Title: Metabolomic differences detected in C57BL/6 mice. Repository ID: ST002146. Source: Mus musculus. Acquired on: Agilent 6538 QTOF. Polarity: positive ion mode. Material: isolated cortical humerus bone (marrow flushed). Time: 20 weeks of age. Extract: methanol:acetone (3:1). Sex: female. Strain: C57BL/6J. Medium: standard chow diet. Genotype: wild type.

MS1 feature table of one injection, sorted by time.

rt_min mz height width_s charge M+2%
14.21 148.105 1.4e3 7 - -
14.21 139.104 1.2e3 30 - -
14.26 111.940 1.6e3 10 - -
14.26 116.928 1.2e3 38 - -
14.26 414.266 1.2e3 18 - -
14.26 104.104 1.1e3 10 - -
14.28 193.928 1.4e3 12 - -
14.30 114.955 1.7e3 15 - -
14.30 166.133 1.7e3 19 - -
14.30 114.088 1.5e3 4 - -
14.35 217.103 4.2e3 25 - -
14.35 218.915 1.3e3 16 - -
14.37 111.943 1.7e3 44 - -
14.37 110.067 1.4e3 48 - -
14.40 137.102 2.3e3 23 - -
14.42 183.971 1.1e3 12 - -
14.44 120.968 2.7e3 14 - -
14.44 226.901 1.1e3 10 - -
14.46 248.893 1.5e3 33 - -
14.46 204.884 1.5e3 22 - -
14.49 172.089 1.2e3 10 - -
14.51 120.964 2.3e3 5 - -
14.51 198.909 1.3e3 25 - -
14.51 243.888 1.2e3 27 - -
14.53 217.097 3.9e3 25 - -
14.58 166.128 1.4e3 72 - -
14.62 193.923 1.5e3 14 - -
14.64 285.271 2.5e3 20 - -
14.64 141.953 2.1e3 16 - -
14.64 158.972 1.6e3 20 - -
14.64 305.154 1.4e3 19 - -
14.71 217.103 4.2e3 14 - -
14.71 226.948 2.0e3 71 - -
14.71 99.998 1.7e3 25 - -
14.71 148.110 1.7e3 18 - -
14.76 126.965 1.5e3 14 - -
14.80 152.115 2.0e3 23 - -
14.80 305.148 1.5e3 19 - -
14.83 231.905 1.5e3 27 - -
14.83 139.104 1.1e3 12 - -
